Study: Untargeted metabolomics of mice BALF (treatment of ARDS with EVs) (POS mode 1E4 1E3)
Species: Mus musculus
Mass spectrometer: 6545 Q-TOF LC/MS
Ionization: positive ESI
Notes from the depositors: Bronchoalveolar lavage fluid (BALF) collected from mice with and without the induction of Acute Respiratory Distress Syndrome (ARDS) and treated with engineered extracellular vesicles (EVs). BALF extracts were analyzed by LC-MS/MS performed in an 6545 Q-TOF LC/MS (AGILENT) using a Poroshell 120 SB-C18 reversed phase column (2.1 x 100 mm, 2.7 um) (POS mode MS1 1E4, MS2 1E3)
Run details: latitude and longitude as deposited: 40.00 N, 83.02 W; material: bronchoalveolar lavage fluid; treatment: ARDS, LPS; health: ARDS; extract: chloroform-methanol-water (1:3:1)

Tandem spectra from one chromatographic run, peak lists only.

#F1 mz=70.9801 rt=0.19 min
| m/z | norm. int. |
| ----- | ----- |
| 70.9811 | 147 |
| 71.0495 | 1000 |
| 71.0829 | 33 |
| 71.0926 | 20 |

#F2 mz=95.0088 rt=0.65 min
| m/z | norm. int. |
| ----- | ----- |
| 62.9810 | 10 |
| 75.0003 | 16 |
| 76.9605 | 5 |
| 76.9990 | 165 |
| 92.9923 | 161 |
| 95.0090 | 1000 |

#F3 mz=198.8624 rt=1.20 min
| m/z | norm. int. |
| ----- | ----- |
| 80.9476 | 746 |
| 81.0817 | 20 |
| 82.9436 | 266 |
| 198.8628 | 1000 |

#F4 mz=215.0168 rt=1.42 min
| m/z | norm. int. |
| ----- | ----- |
| 53.4261 | 50 |
| 97.0153 | 160 |
| 98.9195 | 980 |
| 215.0155 | 1000 |

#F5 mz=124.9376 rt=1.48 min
| m/z | norm. int. |
| ----- | ----- |
| 76.0770 | 24 |
| 92.9418 | 107 |
| 124.9378 | 1000 |

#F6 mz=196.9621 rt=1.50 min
| m/z | norm. int. |
| ----- | ----- |
| 80.9482 | 845 |
| 98.9852 | 1000 |
| 110.9627 | 22 |
| 138.9046 | 44 |
| 196.9615 | 480 |

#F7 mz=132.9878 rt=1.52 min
| m/z | norm. int. |
| ----- | ----- |
| 88.9684 | 25 |
| 91.1176 | 14 |
| 100.9329 | 60 |
| 100.9499 | 9 |
| 101.0075 | 76 |
| 114.9893 | 67 |
| 115.0411 | 85 |
| 132.9879 | 1000 |

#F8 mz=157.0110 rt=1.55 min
| m/z | norm. int. |
| ----- | ----- |
| 77.0369 | 534 |
| 85.0715 | 134 |
| 86.9394 | 248 |
| 96.9230 | 315 |
| 102.9425 | 380 |
| 110.9891 | 941 |
| 112.0884 | 1000 |
| 120.9545 | 848 |
| 139.0487 | 316 |
| 139.0877 | 720 |

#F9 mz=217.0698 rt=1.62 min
| m/z | norm. int. |
| ----- | ----- |
| 96.9195 | 335 |
| 96.9468 | 20 |
| 100.9137 | 446 |
| 100.9322 | 61 |
| 100.9670 | 24 |
| 125.0100 | 329 |
| 158.9361 | 646 |
| 180.9016 | 621 |
| 217.0723 | 1000 |

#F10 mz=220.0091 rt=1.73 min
| m/z | norm. int. |
| ----- | ----- |
| 162.0512 | 898 |
| 201.8911 | 82 |
| 201.9410 | 132 |
| 201.9697 | 19 |
| 202.0349 | 58 |
| 202.8546 | 49 |
| 203.0698 | 81 |
| 220.0085 | 1000 |

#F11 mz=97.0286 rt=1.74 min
| m/z | norm. int. |
| ----- | ----- |
| 60.9487 | 95 |
| 64.9291 | 45 |
| 64.9851 | 139 |
| 69.0361 | 179 |
| 69.0615 | 9 |
| 79.0166 | 202 |
| 81.9858 | 261 |
| 82.0348 | 9 |
| 88.9939 | 39 |
| 97.0279 | 1000 |

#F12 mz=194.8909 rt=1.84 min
| m/z | norm. int. |
| ----- | ----- |
| 97.0292 | 105 |
| 97.0637 | 47 |
| 135.0036 | 1000 |
| 135.1464 | 26 |
| 158.9709 | 76 |
| 159.0143 | 59 |
| 194.8892 | 71 |

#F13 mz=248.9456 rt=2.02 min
| m/z | norm. int. |
| ----- | ----- |
| 113.0046 | 49 |
| 159.0117 | 163 |
| 187.0207 | 74 |
| 203.0395 | 97 |
| 203.0629 | 87 |
| 203.9538 | 60 |
| 212.9485 | 65 |
| 230.8745 | 31 |
| 230.9918 | 41 |
| 248.9459 | 1000 |

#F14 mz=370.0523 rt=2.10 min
| m/z | norm. int. |
| ----- | ----- |
| 80.9480 | 266 |
| 119.0124 | 181 |
| 120.9663 | 589 |
| 136.0629 | 345 |
| 158.0434 | 1000 |
| 159.0415 | 90 |
| 234.9974 | 419 |
| 250.0935 | 132 |
| 254.8441 | 131 |
| 260.8622 | 131 |

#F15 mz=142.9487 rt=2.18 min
| m/z | norm. int. |
| ----- | ----- |
| 99.0038 | 10 |
| 124.9368 | 103 |
| 140.9473 | 8 |
| 142.9480 | 1000 |

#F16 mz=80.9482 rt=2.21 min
| m/z | norm. int. |
| ----- | ----- |
| 60.9851 | 18 |
| 80.9480 | 1000 |

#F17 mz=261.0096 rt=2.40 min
| m/z | norm. int. |
| ----- | ----- |
| 86.9928 | 555 |
| 101.0091 | 285 |
| 125.0099 | 291 |
| 127.0251 | 487 |
| 132.9860 | 276 |
| 134.9907 | 313 |
| 153.0034 | 1000 |
| 171.0133 | 424 |
| 180.9984 | 548 |
| 206.9837 | 758 |

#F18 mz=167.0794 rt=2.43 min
| m/z | norm. int. |
| ----- | ----- |
| 68.9813 | 135 |
| 70.0382 | 230 |
| 90.9656 | 143 |
| 93.0153 | 156 |
| 104.9632 | 222 |
| 120.9534 | 948 |
| 130.9459 | 157 |
| 135.0066 | 452 |
| 148.9603 | 207 |
| 167.0789 | 1000 |

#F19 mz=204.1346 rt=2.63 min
| m/z | norm. int. |
| ----- | ----- |
| 76.9299 | 209 |
| 85.0303 | 508 |
| 99.0802 | 145 |
| 107.9742 | 203 |
| 134.0819 | 163 |
| 154.9763 | 494 |
| 158.1299 | 1000 |
| 179.9188 | 155 |
| 186.8275 | 170 |
| 204.1329 | 643 |

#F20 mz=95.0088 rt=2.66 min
| m/z | norm. int. |
| ----- | ----- |
| 75.0004 | 149 |
| 76.9279 | 428 |
| 76.9647 | 434 |
| 76.9968 | 175 |
| 92.9648 | 33 |
| 92.9747 | 24 |
| 92.9950 | 257 |
| 95.0091 | 1000 |

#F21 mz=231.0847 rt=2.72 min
| m/z | norm. int. |
| ----- | ----- |
| 99.9588 | 623 |
| 113.0449 | 730 |
| 113.0558 | 558 |
| 118.0864 | 569 |
| 129.0007 | 604 |
| 139.0224 | 558 |
| 166.9539 | 708 |
| 169.0683 | 437 |
| 212.9464 | 978 |
| 231.0851 | 1000 |

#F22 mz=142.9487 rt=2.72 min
| m/z | norm. int. |
| ----- | ----- |
| 110.9773 | 24 |
| 115.0067 | 59 |
| 115.0224 | 21 |
| 124.9677 | 36 |
| 124.9929 | 47 |
| 125.0139 | 31 |
| 125.0599 | 27 |
| 137.9678 | 60 |
| 137.9805 | 30 |
| 142.9486 | 1000 |

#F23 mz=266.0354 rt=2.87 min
| m/z | norm. int. |
| ----- | ----- |
| 88.0492 | 141 |
| 205.9901 | 31 |
| 220.0290 | 284 |
| 222.8736 | 139 |
| 230.0001 | 52 |
| 234.0063 | 72 |
| 234.9100 | 48 |
| 247.9093 | 180 |
| 248.9418 | 36 |
| 266.0355 | 1000 |

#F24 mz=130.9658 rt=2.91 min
| m/z | norm. int. |
| ----- | ----- |
| 84.9603 | 1000 |
| 86.0977 | 255 |
| 86.9551 | 20 |
| 86.9731 | 32 |
| 98.9824 | 40 |
| 105.9309 | 42 |
| 130.9652 | 380 |

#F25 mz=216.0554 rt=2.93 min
| m/z | norm. int. |
| ----- | ----- |
| 56.9654 | 405 |
| 84.9599 | 1000 |
| 108.0134 | 209 |
| 124.0433 | 418 |
| 136.9317 | 163 |
| 153.0245 | 466 |
| 170.0489 | 207 |
| 171.9198 | 111 |
| 183.9623 | 123 |
| 198.0480 | 115 |

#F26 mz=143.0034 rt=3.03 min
| m/z | norm. int. |
| ----- | ----- |
| 56.9618 | 29 |
| 82.9437 | 69 |
| 86.9774 | 64 |
| 87.0903 | 120 |
| 107.0281 | 72 |
| 110.9228 | 27 |
| 114.9642 | 41 |
| 124.9390 | 121 |
| 124.9962 | 118 |
| 143.0024 | 1000 |

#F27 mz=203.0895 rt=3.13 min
| m/z | norm. int. |
| ----- | ----- |
| 143.0810 | 73 |
| 152.9798 | 90 |
| 156.9935 | 136 |
| 168.0114 | 88 |
| 168.9387 | 140 |
| 170.9904 | 343 |
| 184.9323 | 51 |
| 185.0078 | 263 |
| 185.9900 | 50 |
| 203.0907 | 1000 |

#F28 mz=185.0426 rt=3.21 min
| m/z | norm. int. |
| ----- | ----- |
| 68.9794 | 150 |
| 84.9571 | 172 |
| 102.9417 | 332 |
| 120.9219 | 150 |
| 120.9533 | 1000 |
| 122.9682 | 532 |
| 136.9844 | 599 |
| 152.9053 | 230 |
| 152.9796 | 198 |
| 166.9481 | 136 |

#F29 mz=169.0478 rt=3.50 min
| m/z | norm. int. |
| ----- | ----- |
| 58.0637 | 60 |
| 90.9041 | 189 |
| 118.9219 | 420 |
| 118.9427 | 99 |
| 119.0074 | 91 |
| 132.9873 | 88 |
| 133.0208 | 54 |
| 136.9310 | 1000 |
| 140.9502 | 216 |
| 151.0196 | 63 |

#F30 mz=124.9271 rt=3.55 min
| m/z | norm. int. |
| ----- | ----- |
| 57.0682 | 50 |
| 68.9831 | 187 |
| 72.9366 | 47 |
| 74.9299 | 107 |
| 92.9767 | 278 |
| 93.0130 | 470 |
| 97.0025 | 93 |
| 106.9576 | 303 |
| 107.0295 | 1000 |
| 124.9269 | 433 |

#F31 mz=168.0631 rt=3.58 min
| m/z | norm. int. |
| ----- | ----- |
| 89.0607 | 63 |
| 107.9788 | 26 |
| 135.9557 | 48 |
| 136.0237 | 37 |
| 136.9341 | 148 |
| 137.9826 | 82 |
| 150.0050 | 54 |
| 150.0393 | 25 |
| 151.0974 | 221 |
| 168.0633 | 1000 |

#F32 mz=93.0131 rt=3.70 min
| m/z | norm. int. |
| ----- | ----- |
| 60.9487 | 25 |
| 60.9880 | 10 |
| 62.9885 | 24 |
| 74.9301 | 132 |
| 75.0007 | 121 |
| 90.9970 | 77 |
| 93.0128 | 1000 |

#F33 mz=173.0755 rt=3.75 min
| m/z | norm. int. |
| ----- | ----- |
| 68.9843 | 365 |
| 69.0685 | 178 |
| 70.9976 | 146 |
| 86.9918 | 399 |
| 94.9609 | 190 |
| 98.9922 | 1000 |
| 124.9605 | 290 |
| 136.9311 | 709 |
| 154.9753 | 216 |
| 173.0775 | 381 |

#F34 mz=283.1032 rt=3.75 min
| m/z | norm. int. |
| ----- | ----- |
| 84.9604 | 135 |
| 143.0396 | 102 |
| 145.0257 | 287 |
| 163.0356 | 1000 |
| 179.0146 | 132 |
| 187.0923 | 423 |
| 223.0706 | 568 |
| 232.8747 | 106 |
| 250.9246 | 131 |
| 256.8871 | 137 |

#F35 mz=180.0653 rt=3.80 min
| m/z | norm. int. |
| ----- | ----- |
| 69.0952 | 8 |
| 84.9599 | 52 |
| 123.0285 | 29 |
| 134.0954 | 28 |
| 134.9406 | 55 |
| 149.0030 | 26 |
| 149.9240 | 23 |
| 162.9342 | 33 |
| 163.0444 | 7 |
| 180.0636 | 1000 |

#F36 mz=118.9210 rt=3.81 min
| m/z | norm. int. |
| ----- | ----- |
| 62.9821 | 65 |
| 68.9829 | 91 |
| 74.9516 | 35 |
| 84.9611 | 42 |
| 86.9594 | 116 |
| 90.9035 | 43 |
| 97.9872 | 47 |
| 101.0090 | 1000 |
| 101.0591 | 76 |
| 118.9204 | 388 |

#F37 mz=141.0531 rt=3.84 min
| m/z | norm. int. |
| ----- | ----- |
| 76.9282 | 878 |
| 80.9482 | 475 |
| 90.9475 | 976 |
| 90.9822 | 802 |
| 95.0096 | 1000 |
| 96.0769 | 493 |
| 96.9278 | 536 |
| 112.9057 | 595 |
| 122.9144 | 485 |
| 122.9436 | 485 |

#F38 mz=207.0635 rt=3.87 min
| m/z | norm. int. |
| ----- | ----- |
| 56.9637 | 152 |
| 61.0296 | 190 |
| 82.0672 | 147 |
| 84.9603 | 1000 |
| 95.0075 | 209 |
| 120.9526 | 155 |
| 132.8867 | 284 |
| 134.9001 | 148 |
| 160.9572 | 139 |
| 189.1487 | 252 |

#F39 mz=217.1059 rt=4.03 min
| m/z | norm. int. |
| ----- | ----- |
| 61.0402 | 165 |
| 74.0606 | 147 |
| 84.9602 | 200 |
| 138.9330 | 145 |
| 142.9219 | 126 |
| 145.8959 | 134 |
| 155.9804 | 158 |
| 159.9269 | 150 |
| 181.9267 | 192 |
| 217.1053 | 1000 |

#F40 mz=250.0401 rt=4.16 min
| m/z | norm. int. |
| ----- | ----- |
| 67.9813 | 584 |
| 80.9473 | 120 |
| 119.0871 | 110 |
| 152.8665 | 87 |
| 160.0440 | 993 |
| 174.8794 | 78 |
| 196.8957 | 86 |
| 204.0342 | 1000 |
| 214.9021 | 110 |
| 231.0803 | 67 |

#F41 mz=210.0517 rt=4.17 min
| m/z | norm. int. |
| ----- | ----- |
| 84.9604 | 543 |
| 120.0820 | 215 |
| 133.0263 | 301 |
| 136.0751 | 254 |
| 161.9203 | 409 |
| 164.8972 | 292 |
| 176.9940 | 63 |
| 178.8993 | 230 |
| 191.9583 | 294 |
| 210.0496 | 1000 |

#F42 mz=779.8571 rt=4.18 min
| m/z | norm. int. |
| ----- | ----- |
| 103.0544 | 33 |
| 120.0812 | 815 |
| 121.0819 | 25 |
| 166.0872 | 1000 |
| 167.0939 | 35 |
| 233.0501 | 28 |
| 360.9724 | 100 |
| 761.9109 | 35 |

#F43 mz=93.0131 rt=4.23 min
| m/z | norm. int. |
| ----- | ----- |
| 60.9508 | 77 |
| 60.9671 | 12 |
| 60.9842 | 50 |
| 74.9322 | 56 |
| 75.0037 | 111 |
| 84.9599 | 44 |
| 91.0549 | 10 |
| 93.0130 | 1000 |

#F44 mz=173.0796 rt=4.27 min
| m/z | norm. int. |
| ----- | ----- |
| 84.9586 | 139 |
| 85.0290 | 1000 |
| 108.9774 | 118 |
| 118.9203 | 233 |
| 122.9476 | 132 |
| 124.9647 | 721 |
| 134.9422 | 259 |
| 136.9310 | 377 |
| 140.9551 | 301 |
| 154.9720 | 289 |

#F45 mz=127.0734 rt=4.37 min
| m/z | norm. int. |
| ----- | ----- |
| 62.9833 | 281 |
| 64.9994 | 274 |
| 75.0011 | 187 |
| 76.9287 | 327 |
| 76.9984 | 1000 |
| 79.0143 | 730 |
| 92.9938 | 332 |
| 95.0090 | 276 |
| 109.0278 | 589 |
| 118.9203 | 224 |

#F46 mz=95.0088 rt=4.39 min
| m/z | norm. int. |
| ----- | ----- |
| 62.9472 | 37 |
| 75.0020 | 55 |
| 76.9281 | 50 |
| 76.9628 | 63 |
| 76.9971 | 73 |
| 92.9908 | 25 |
| 95.0085 | 1000 |

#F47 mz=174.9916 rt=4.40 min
| m/z | norm. int. |
| ----- | ----- |
| 56.9634 | 391 |
| 61.0381 | 269 |
| 84.9596 | 1000 |
| 100.9897 | 651 |
| 110.9736 | 229 |
| 124.9578 | 217 |
| 128.9881 | 319 |
| 136.9285 | 240 |
| 142.9544 | 235 |
| 151.9137 | 272 |

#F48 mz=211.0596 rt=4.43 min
| m/z | norm. int. |
| ----- | ----- |
| 84.9595 | 1000 |
| 105.0690 | 150 |
| 143.0443 | 270 |
| 148.0457 | 152 |
| 150.8830 | 219 |
| 152.0408 | 145 |
| 169.9434 | 143 |
| 174.8823 | 140 |
| 193.1343 | 113 |
| 211.0586 | 277 |

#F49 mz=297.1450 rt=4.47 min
| m/z | norm. int. |
| ----- | ----- |
| 56.9661 | 51 |
| 72.0438 | 48 |
| 126.0533 | 83 |
| 152.0745 | 56 |
| 167.8942 | 73 |
| 192.1033 | 575 |
| 210.1116 | 67 |
| 253.1545 | 49 |
| 255.1365 | 220 |
| 297.1444 | 1000 |

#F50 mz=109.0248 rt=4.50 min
| m/z | norm. int. |
| ----- | ----- |
| 59.0043 | 75 |
| 76.9279 | 259 |
| 79.0135 | 685 |
| 90.9786 | 214 |
| 92.9747 | 129 |
| 95.0063 | 69 |
| 99.0011 | 61 |
| 99.9604 | 109 |
| 107.0086 | 31 |
| 109.0247 | 1000 |

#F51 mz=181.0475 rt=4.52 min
| m/z | norm. int. |
| ----- | ----- |
| 83.0106 | 129 |
| 84.9604 | 1000 |
| 116.9309 | 174 |
| 116.9742 | 124 |
| 118.9203 | 71 |
| 120.9839 | 159 |
| 134.9423 | 360 |
| 134.9823 | 79 |
| 143.9506 | 71 |
| 150.9995 | 68 |

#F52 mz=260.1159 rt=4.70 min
| m/z | norm. int. |
| ----- | ----- |
| 161.0236 | 61 |
| 202.9232 | 66 |
| 209.9301 | 56 |
| 215.9873 | 48 |
| 227.8340 | 49 |
| 227.9768 | 47 |
| 242.9248 | 43 |
| 243.8571 | 44 |
| 243.9298 | 43 |
| 260.1171 | 1000 |

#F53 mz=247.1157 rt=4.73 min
| m/z | norm. int. |
| ----- | ----- |
| 70.9781 | 68 |
| 86.9750 | 80 |
| 173.0680 | 140 |
| 196.8590 | 65 |
| 196.8967 | 53 |
| 198.8496 | 49 |
| 211.0450 | 89 |
| 215.0905 | 1000 |
| 215.9329 | 35 |
| 247.1149 | 330 |

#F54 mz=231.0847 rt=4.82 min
| m/z | norm. int. |
| ----- | ----- |
| 135.1142 | 59 |
| 166.9509 | 78 |
| 175.0435 | 84 |
| 196.9289 | 50 |
| 198.9379 | 140 |
| 198.9868 | 127 |
| 212.9017 | 44 |
| 212.9458 | 47 |
| 212.9962 | 94 |
| 231.0860 | 1000 |

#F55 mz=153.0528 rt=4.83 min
| m/z | norm. int. |
| ----- | ----- |
| 74.9307 | 343 |
| 84.9607 | 425 |
| 88.9534 | 1000 |
| 93.0134 | 290 |
| 102.9417 | 748 |
| 104.9587 | 492 |
| 120.9545 | 727 |
| 120.9817 | 295 |
| 121.0061 | 710 |
| 122.9677 | 261 |

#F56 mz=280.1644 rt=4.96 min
| m/z | norm. int. |
| ----- | ----- |
| 96.9200 | 38 |
| 151.0365 | 80 |
| 245.8836 | 40 |
| 248.9148 | 45 |
| 248.9666 | 67 |
| 261.8465 | 41 |
| 262.9099 | 39 |
| 262.9856 | 226 |
| 263.0677 | 39 |
| 280.1653 | 1000 |

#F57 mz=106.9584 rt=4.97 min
| m/z | norm. int. |
| ----- | ----- |
| 59.0074 | 678 |
| 74.9316 | 1000 |
| 75.0020 | 875 |
| 75.9325 | 43 |
| 76.9279 | 68 |
| 77.0170 | 203 |
| 78.9858 | 98 |
| 88.9528 | 178 |
| 89.0171 | 214 |
| 90.9951 | 38 |

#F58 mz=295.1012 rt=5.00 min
| m/z | norm. int. |
| ----- | ----- |
| 83.0106 | 1000 |
| 84.9612 | 590 |
| 157.0471 | 560 |
| 229.0673 | 618 |
| 230.9558 | 703 |
| 235.8512 | 532 |
| 244.9701 | 520 |
| 250.8584 | 610 |
| 262.8029 | 519 |
| 277.0948 | 815 |

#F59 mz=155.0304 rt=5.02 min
| m/z | norm. int. |
| ----- | ----- |
| 76.9294 | 86 |
| 90.9784 | 37 |
| 92.9941 | 34 |
| 122.9306 | 281 |
| 123.0044 | 1000 |
| 127.0249 | 41 |
| 136.9339 | 275 |
| 136.9796 | 49 |
| 138.9628 | 54 |
| 155.0301 | 488 |

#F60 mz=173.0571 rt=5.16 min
| m/z | norm. int. |
| ----- | ----- |
| 108.9561 | 41 |
| 115.0083 | 223 |
| 136.9332 | 336 |
| 140.9201 | 81 |
| 141.0034 | 148 |
| 154.9405 | 326 |
| 154.9749 | 357 |
| 155.0289 | 42 |
| 157.0086 | 50 |
| 173.0565 | 1000 |
